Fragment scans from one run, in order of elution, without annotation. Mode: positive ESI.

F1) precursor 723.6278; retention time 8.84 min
ms2 <- data.frame(mz = c(59.063, 454.223, 495.253, 551.328, 579.361, 580.372, 607.374, 607.394, 663.452, 663.487, 664.443, 667.535, 705.494, 705.666, 705.708, 706.505, 706.581, 723.617),
  int = c(8, 4, 5, 7, 5, 9, 5, 7, 43, 7, 4, 2, 2, 3, 9, 100, 6, 86))

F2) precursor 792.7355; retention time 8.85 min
ms2 <- data.frame(mz = c(88.112, 184.074, 264.276, 514.533, 527.312, 605.562, 606.555, 606.578, 607.559, 651.529, 651.548, 651.579, 691.635, 734.575, 792.731),
  int = c(3, 1, 1, 1, 1, 1, 4, 1, 14, 2, 1, 1, 4, 4, 100))

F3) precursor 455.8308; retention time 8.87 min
ms2 <- data.frame(mz = c(86.099, 124.999, 162.955, 222.016, 321.210, 354.410, 407.317, 435.304, 438.438, 455.834),
  int = c(2, 2, 3, 1, 100, 7, 19, 2, 1, 44))

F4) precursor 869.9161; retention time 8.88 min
ms2 <- data.frame(mz = c(184.073, 663.624, 664.635, 684.597, 686.590, 686.619, 764.698, 809.595, 809.645, 810.603, 811.662, 826.582, 843.729, 844.678, 845.678, 845.725, 866.654, 866.692),
  int = c(50, 7, 8, 9, 6, 19, 100, 7, 6, 51, 9, 7, 6, 29, 5, 6, 23, 8))

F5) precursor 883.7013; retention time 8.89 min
ms2 <- data.frame(mz = c(184.073, 689.643, 711.628, 835.614, 872.712, 873.718, 883.704),
  int = c(12, 2, 7, 13, 100, 11, 28))

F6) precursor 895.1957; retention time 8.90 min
ms2 <- data.frame(mz = c(146.980, 467.252, 689.642, 690.650, 711.625, 712.629, 835.622, 836.620, 895.189),
  int = c(10, 4, 25, 12, 73, 42, 100, 63, 57))

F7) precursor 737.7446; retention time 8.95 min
ms2 <- data.frame(mz = c(88.113, 184.072, 264.267, 282.280, 432.284, 437.361, 454.536, 579.531, 594.373, 604.522, 614.618, 632.632, 649.448, 650.641, 702.577, 720.517, 720.611, 737.749),
  int = c(18, 2, 2, 2, 3, 2, 2, 3, 2, 2, 2, 13, 2, 14, 12, 21, 3, 100))

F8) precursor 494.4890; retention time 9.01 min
ms2 <- data.frame(mz = c(102.130, 103.131, 277.213, 282.317, 293.194, 298.304, 298.328, 310.312, 338.377, 368.397, 406.405, 420.414, 423.436, 452.488, 476.231, 476.248, 476.504, 477.477),
  int = c(17, 8, 8, 10, 11, 10, 10, 9, 49, 10, 100, 8, 16, 12, 50, 8, 8, 69))

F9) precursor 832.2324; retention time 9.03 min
ms2 <- data.frame(mz = c(184.073, 221.084, 266.999, 281.051, 295.101, 341.017, 355.069, 415.043, 429.089, 503.108, 577.130, 647.597, 689.646, 690.647, 691.654, 772.522, 774.578, 832.238),
  int = c(7, 4, 2, 6, 1, 3, 21, 2, 4, 4, 2, 6, 4, 48, 61, 2, 1, 100))

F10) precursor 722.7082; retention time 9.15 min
ms2 <- data.frame(mz = c(59.063, 291.233, 398.270, 421.326, 423.344, 423.360, 549.484, 552.615, 603.531, 607.391, 607.562, 622.655, 635.646, 663.462, 664.646, 664.667, 664.698, 705.493),
  int = c(64, 25, 21, 17, 34, 14, 16, 15, 21, 27, 88, 18, 40, 38, 29, 18, 11, 100))

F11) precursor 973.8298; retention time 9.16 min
ms2 <- data.frame(mz = c(184.073, 452.525, 872.711, 886.729, 913.595, 914.675),
  int = c(9, 1, 73, 100, 1, 1))

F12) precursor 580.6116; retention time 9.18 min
ms2 <- data.frame(mz = c(59.062, 254.279, 282.317, 284.328, 296.339, 300.331, 301.142, 302.144, 517.467, 522.521, 534.596, 538.552, 538.571, 548.583, 562.582, 562.629, 563.548, 563.585),
  int = c(4, 1, 4, 1, 1, 2, 94, 100, 4, 2, 11, 3, 3, 26, 5, 1, 2, 5))

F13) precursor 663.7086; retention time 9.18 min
ms2 <- data.frame(mz = c(88.112, 327.080, 383.139, 439.204, 495.266, 551.328, 562.603, 576.609, 590.610, 605.643, 607.390, 646.606),
  int = c(1, 5, 9, 22, 85, 73, 2, 18, 1, 1, 100, 1))

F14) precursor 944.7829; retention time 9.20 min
ms2 <- data.frame(mz = c(184.072, 287.308, 641.633, 680.614, 761.646, 884.593, 884.735, 886.727, 927.705),
  int = c(6, 1, 2, 1, 1, 1, 2, 100, 1))

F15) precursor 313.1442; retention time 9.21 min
ms2 <- data.frame(mz = c(55.056, 65.041, 91.054, 149.023, 152.002, 161.131, 163.146, 170.085, 205.084, 212.060, 239.064, 295.199, 295.239, 296.151, 296.226, 313.147),
  int = c(2, 3, 57, 100, 2, 1, 2, 3, 29, 1, 5, 3, 7, 3, 5, 46))

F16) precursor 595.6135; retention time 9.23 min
ms2 <- data.frame(mz = c(282.318, 296.313, 298.308, 317.110, 317.124, 518.547, 535.564, 536.593, 548.584, 563.565, 563.592, 563.617, 577.586, 577.660, 578.541, 578.574, 578.594, 595.617),
  int = c(6, 1, 10, 4, 1, 1, 6, 1, 23, 2, 1, 1, 1, 2, 3, 4, 6, 100))

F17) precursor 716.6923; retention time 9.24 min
ms2 <- data.frame(mz = c(59.063, 339.289, 356.988, 438.488, 564.594, 575.540, 601.508, 601.525, 609.282, 698.669, 699.599, 716.692),
  int = c(23, 1, 1, 1, 1, 1, 1, 1, 1, 1, 4, 100))

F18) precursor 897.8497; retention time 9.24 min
ms2 <- data.frame(mz = c(184.073, 207.997, 542.469, 614.487, 615.489, 690.634, 690.658, 691.639, 712.634, 714.638, 792.733, 810.614, 837.612, 837.651, 838.594, 838.630, 838.659, 897.843),
  int = c(3, 3, 1, 1, 1, 1, 2, 3, 4, 3, 85, 1, 2, 2, 2, 3, 2, 100))

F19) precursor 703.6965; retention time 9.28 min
ms2 <- data.frame(mz = c(184.075, 313.268, 314.283, 339.282, 340.294, 348.327, 364.266, 364.319, 390.278, 391.277, 420.255, 466.539, 605.564, 645.627, 645.651, 685.637, 685.688, 703.693),
  int = c(6, 3, 2, 3, 5, 23, 2, 2, 2, 4, 2, 2, 2, 3, 4, 3, 3, 100))

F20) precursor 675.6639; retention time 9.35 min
ms2 <- data.frame(mz = c(360.352, 640.628, 658.634, 675.666),
  int = c(17, 100, 3, 12))

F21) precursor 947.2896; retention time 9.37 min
ms2 <- data.frame(mz = c(59.064, 355.408, 382.443, 383.436, 687.622, 739.673, 837.655, 846.710, 863.680, 874.722, 887.433, 888.592, 888.706, 894.695, 895.672, 922.709, 923.754, 947.283),
  int = c(3, 1, 3, 2, 1, 3, 1, 3, 2, 1, 1, 1, 2, 3, 1, 1, 1, 100))

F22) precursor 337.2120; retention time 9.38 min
ms2 <- data.frame(mz = c(59.063, 236.132, 276.943, 337.215),
  int = c(100, 1, 1, 56))

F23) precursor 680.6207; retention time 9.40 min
ms2 <- data.frame(mz = c(102.128, 439.201, 495.266, 551.332, 578.627, 579.628, 593.643, 607.392, 662.682, 663.455, 680.622),
  int = c(1, 1, 7, 8, 1, 2, 1, 11, 1, 34, 100))

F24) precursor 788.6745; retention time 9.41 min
ms2 <- data.frame(mz = c(184.073, 489.396, 491.410, 493.418, 517.425, 543.446, 545.458, 547.474, 549.480, 573.490, 601.513, 603.531, 771.648),
  int = c(100, 12, 18, 9, 14, 5, 5, 11, 10, 18, 12, 74, 7))

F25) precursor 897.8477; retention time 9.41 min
ms2 <- data.frame(mz = c(184.073, 207.997, 507.542, 603.541, 615.485, 615.505, 690.641, 714.640, 750.675, 792.729, 810.608, 838.628, 838.668, 872.728, 873.719, 894.657, 894.706, 897.847),
  int = c(6, 6, 5, 3, 3, 6, 5, 5, 5, 90, 6, 12, 4, 4, 4, 4, 5, 100))

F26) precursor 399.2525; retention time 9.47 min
ms2 <- data.frame(mz = c(135.124, 171.110, 197.080, 199.076, 237.106, 269.169, 295.061, 317.129, 338.958, 338.975, 353.233, 363.297, 367.219, 381.219, 381.236, 381.252, 381.316, 399.252),
  int = c(7, 4, 29, 13, 5, 5, 7, 14, 12, 21, 8, 8, 17, 4, 9, 22, 26, 100))

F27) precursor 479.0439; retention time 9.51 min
ms2 <- data.frame(mz = c(88.079, 88.113, 89.117, 256.306, 321.204, 428.351),
  int = c(2, 100, 19, 2, 4, 4))

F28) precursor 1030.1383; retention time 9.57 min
ms2 <- data.frame(mz = c(264.267, 265.269, 438.468, 438.503, 480.549, 481.550, 585.584, 592.630, 594.577, 610.602, 611.596, 612.576, 612.597, 935.548, 935.598, 995.646, 1012.880, 1030.130),
  int = c(4, 3, 1, 14, 100, 2, 3, 2, 4, 3, 2, 2, 3, 2, 2, 1, 15, 20))

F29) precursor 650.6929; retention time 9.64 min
ms2 <- data.frame(mz = c(59.063, 284.296, 592.639, 650.693),
  int = c(14, 1, 99, 100))

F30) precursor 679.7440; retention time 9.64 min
ms2 <- data.frame(mz = c(88.113, 592.638, 679.742),
  int = c(10, 100, 37))

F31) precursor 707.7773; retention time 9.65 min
ms2 <- data.frame(mz = c(88.114, 116.143, 132.137, 339.289, 410.393, 425.399, 592.561, 592.636, 602.666, 606.654, 620.672, 648.547, 648.709, 649.667, 649.708, 689.647, 689.693, 690.710),
  int = c(4, 19, 9, 10, 4, 25, 4, 10, 5, 13, 100, 5, 5, 7, 11, 39, 8, 4))

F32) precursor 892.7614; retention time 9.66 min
ms2 <- data.frame(mz = c(301.142, 323.102, 577.521, 593.527, 595.469, 597.487, 599.498, 603.526, 614.617, 619.535, 621.550, 709.606, 827.656, 827.684, 833.617, 845.664, 857.704, 875.717),
  int = c(47, 7, 31, 11, 64, 100, 11, 7, 62, 42, 8, 18, 22, 7, 10, 9, 29, 55))

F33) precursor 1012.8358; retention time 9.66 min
ms2 <- data.frame(mz = c(285.243, 311.250, 313.273, 339.291, 341.301, 391.280, 409.292, 427.301, 429.327, 549.490, 551.500, 569.508, 577.512, 577.541, 594.592, 612.586, 850.826, 1012.843),
  int = c(2, 1, 14, 2, 2, 1, 3, 5, 3, 5, 16, 2, 4, 1, 1, 2, 2, 100))

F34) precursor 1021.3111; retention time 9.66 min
ms2 <- data.frame(mz = c(239.238, 264.271, 401.297, 558.574, 574.565, 577.569, 602.564, 602.591, 603.594, 604.597, 605.604, 621.595, 1002.857, 1002.893, 1002.919, 1003.846, 1003.883, 1021.297),
  int = c(5, 13, 4, 9, 6, 6, 4, 16, 4, 5, 7, 4, 27, 7, 4, 10, 51, 100))

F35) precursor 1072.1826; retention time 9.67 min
ms2 <- data.frame(mz = c(480.550, 494.564, 495.570, 496.568, 522.551, 1053.876, 1054.899, 1072.178),
  int = c(100, 11, 8, 4, 1, 2, 6, 41))

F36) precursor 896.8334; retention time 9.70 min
ms2 <- data.frame(mz = c(184.073, 207.998, 467.384, 506.566, 592.737, 689.650, 691.648, 711.622, 713.638, 809.601, 820.771, 837.626, 896.827),
  int = c(1, 8, 1, 100, 1, 5, 1, 5, 2, 3, 21, 4, 49))

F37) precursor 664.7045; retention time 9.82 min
ms2 <- data.frame(mz = c(59.063, 284.294, 440.205, 495.267, 496.270, 549.497, 551.333, 552.335, 606.653, 607.407, 608.397, 608.632, 629.541, 629.663, 646.613, 646.693, 647.660, 664.700),
  int = c(3, 5, 3, 7, 19, 3, 4, 19, 35, 3, 27, 4, 3, 5, 3, 3, 7, 100))

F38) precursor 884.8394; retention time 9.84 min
ms2 <- data.frame(mz = c(184.077, 492.981, 494.567, 537.485, 606.665, 606.694, 797.535, 799.664, 824.658, 824.692, 826.713, 849.805, 849.833, 867.706, 884.839),
  int = c(2, 1, 100, 1, 8, 2, 2, 1, 2, 4, 1, 8, 3, 2, 20))

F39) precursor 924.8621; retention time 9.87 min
ms2 <- data.frame(mz = c(532.590, 533.585, 534.591, 579.527, 607.561, 739.651, 741.655, 741.683, 778.652, 823.689, 848.794, 848.863, 865.635, 865.685, 866.659, 907.717, 907.741, 924.853),
  int = c(4, 12, 13, 5, 2, 4, 2, 2, 2, 12, 55, 2, 2, 2, 2, 3, 3, 100))

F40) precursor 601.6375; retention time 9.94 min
ms2 <- data.frame(mz = c(69.070, 277.225, 310.254, 383.320, 384.325, 508.594, 584.496, 601.631),
  int = c(1, 2, 4, 3, 4, 1, 6, 100))

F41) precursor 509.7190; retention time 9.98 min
ms2 <- data.frame(mz = c(256.301, 257.304, 284.332, 285.335, 507.689, 507.965),
  int = c(26, 26, 25, 34, 6, 100))

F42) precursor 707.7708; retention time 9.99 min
ms2 <- data.frame(mz = c(88.112, 102.127, 184.074, 284.299, 312.331, 352.363, 508.579, 508.622, 509.586, 592.530, 605.636, 606.648, 619.647, 620.671, 649.694, 651.660, 689.732, 707.760),
  int = c(8, 3, 4, 3, 2, 1, 14, 3, 27, 2, 3, 15, 2, 93, 5, 2, 4, 100))

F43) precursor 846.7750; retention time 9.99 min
ms2 <- data.frame(mz = c(508.581, 546.459, 547.471, 548.473, 549.480, 550.490, 551.498, 572.473, 573.482, 574.490, 575.494, 577.509, 600.502, 601.512, 603.521, 661.608, 811.703, 829.717),
  int = c(9, 13, 25, 38, 80, 32, 30, 26, 73, 68, 100, 12, 8, 18, 7, 74, 9, 71))

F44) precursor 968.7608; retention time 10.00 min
ms2 <- data.frame(mz = c(88.113, 293.225, 311.240, 508.576, 508.596, 578.659, 599.507, 623.503, 625.525, 695.500, 695.528, 848.759, 849.802, 863.822, 886.681, 951.718, 951.758, 968.775),
  int = c(1, 1, 1, 4, 3, 1, 1, 19, 1, 2, 1, 1, 7, 1, 1, 1, 2, 100))

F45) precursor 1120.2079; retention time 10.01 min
ms2 <- data.frame(mz = c(508.581, 509.571, 1074.922, 1101.943, 1120.205),
  int = c(100, 1, 2, 4, 13))

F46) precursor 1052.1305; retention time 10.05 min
ms2 <- data.frame(mz = c(184.071, 264.268, 265.271, 508.580, 605.604, 614.625, 615.623, 625.631, 632.633, 633.638, 651.645, 1033.919, 1052.123),
  int = c(2, 5, 2, 25, 2, 2, 4, 1, 4, 8, 2, 100, 22))

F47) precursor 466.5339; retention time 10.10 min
ms2 <- data.frame(mz = c(284.326, 300.325, 312.309, 328.355, 338.376, 340.397, 342.371, 356.389, 466.534),
  int = c(1, 12, 1, 1, 2, 2, 2, 23, 100))

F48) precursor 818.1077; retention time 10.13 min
ms2 <- data.frame(mz = c(184.073, 185.073, 186.076, 534.589, 536.612, 547.473, 549.500, 573.482, 633.554, 633.592, 704.779, 730.751, 730.807, 757.796, 760.603, 782.756, 799.819, 800.813),
  int = c(76, 14, 11, 37, 11, 56, 15, 28, 20, 100, 13, 21, 28, 17, 26, 9, 13, 36))

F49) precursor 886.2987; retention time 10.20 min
ms2 <- data.frame(mz = c(184.074, 534.593, 580.830, 581.835, 582.833, 582.857, 583.845, 597.877, 601.508, 611.897, 612.884, 613.891, 614.901, 877.728, 886.297),
  int = c(1, 1, 5, 54, 4, 2, 1, 1, 1, 1, 2, 29, 2, 3, 100))

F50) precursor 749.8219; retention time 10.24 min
ms2 <- data.frame(mz = c(102.128, 340.356, 648.702, 662.717, 691.760, 749.820),
  int = c(23, 1, 100, 8, 1, 85))

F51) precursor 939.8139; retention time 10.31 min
ms2 <- data.frame(mz = c(59.062, 536.620, 548.612, 549.614, 792.725, 838.768, 854.722, 855.768, 857.731, 879.714, 879.752, 880.638, 881.740, 895.728, 903.856, 904.820, 904.867, 939.813),
  int = c(3, 1, 2, 5, 1, 1, 50, 1, 1, 1, 1, 1, 1, 1, 1, 1, 5, 100))

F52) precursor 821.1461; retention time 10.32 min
ms2 <- data.frame(mz = c(521.449, 521.471, 523.474, 536.620, 537.629, 538.623, 547.475, 548.472, 549.486, 550.492, 551.510, 575.492, 719.645, 719.687, 719.766, 733.779, 733.801, 803.706),
  int = c(21, 6, 28, 21, 23, 8, 35, 15, 100, 19, 7, 40, 6, 9, 15, 12, 19, 8))

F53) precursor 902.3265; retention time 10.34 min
ms2 <- data.frame(mz = c(536.610, 579.526, 596.861, 597.861, 598.863, 598.883, 601.516, 602.522, 603.510, 603.548, 604.533, 612.868, 613.893, 614.891, 630.563, 884.763, 885.775, 902.322),
  int = c(2, 2, 3, 53, 2, 3, 5, 11, 3, 4, 5, 2, 28, 2, 1, 3, 2, 100))

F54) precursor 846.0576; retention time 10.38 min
ms2 <- data.frame(mz = c(184.072, 536.610, 536.646, 537.617, 547.438, 547.487, 548.466, 549.474, 549.504, 551.511, 573.489, 574.488, 575.488, 575.510, 600.534, 660.610, 661.604, 661.638),
  int = c(36, 100, 7, 40, 5, 19, 5, 22, 4, 5, 29, 10, 29, 44, 11, 21, 64, 26))

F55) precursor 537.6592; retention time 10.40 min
ms2 <- data.frame(mz = c(284.331, 285.335, 535.905),
  int = c(36, 38, 100))

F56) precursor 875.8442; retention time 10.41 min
ms2 <- data.frame(mz = c(263.237, 264.239, 265.252, 313.273, 339.290, 573.489, 574.491, 575.503, 576.506, 577.518, 578.521, 601.519, 602.522, 603.535, 604.537, 840.754, 858.765, 872.990),
  int = c(5, 3, 4, 3, 3, 4, 7, 75, 100, 54, 76, 58, 88, 26, 50, 6, 35, 5))

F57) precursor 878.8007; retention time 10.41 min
ms2 <- data.frame(mz = c(536.614, 575.505, 576.510, 577.509, 578.515, 579.518, 580.529, 581.531, 601.528, 602.524, 603.523, 604.527, 605.534, 606.545, 607.535, 843.763, 861.777, 878.799),
  int = c(1, 2, 6, 13, 17, 16, 8, 5, 1, 4, 7, 12, 9, 3, 2, 1, 4, 100))

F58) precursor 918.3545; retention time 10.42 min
ms2 <- data.frame(mz = c(611.904, 612.885, 613.891, 614.899, 615.520, 615.893, 915.416, 918.352),
  int = c(5, 35, 100, 36, 2, 6, 4, 88))

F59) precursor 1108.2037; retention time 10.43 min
ms2 <- data.frame(mz = c(536.613, 537.607, 681.696, 906.751, 1089.972, 1090.031, 1108.198),
  int = c(96, 1, 2, 1, 6, 2, 100))

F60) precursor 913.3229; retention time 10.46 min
ms2 <- data.frame(mz = c(607.855, 608.862, 609.868, 610.874, 611.880, 612.884, 613.893, 913.323),
  int = c(2, 25, 30, 24, 16, 10, 4, 100))

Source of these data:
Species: Mus musculus
Treatment: control diet
Material: dorsal root ganglia
Strain: C57BL/6
Time: 24 weeks of age
Data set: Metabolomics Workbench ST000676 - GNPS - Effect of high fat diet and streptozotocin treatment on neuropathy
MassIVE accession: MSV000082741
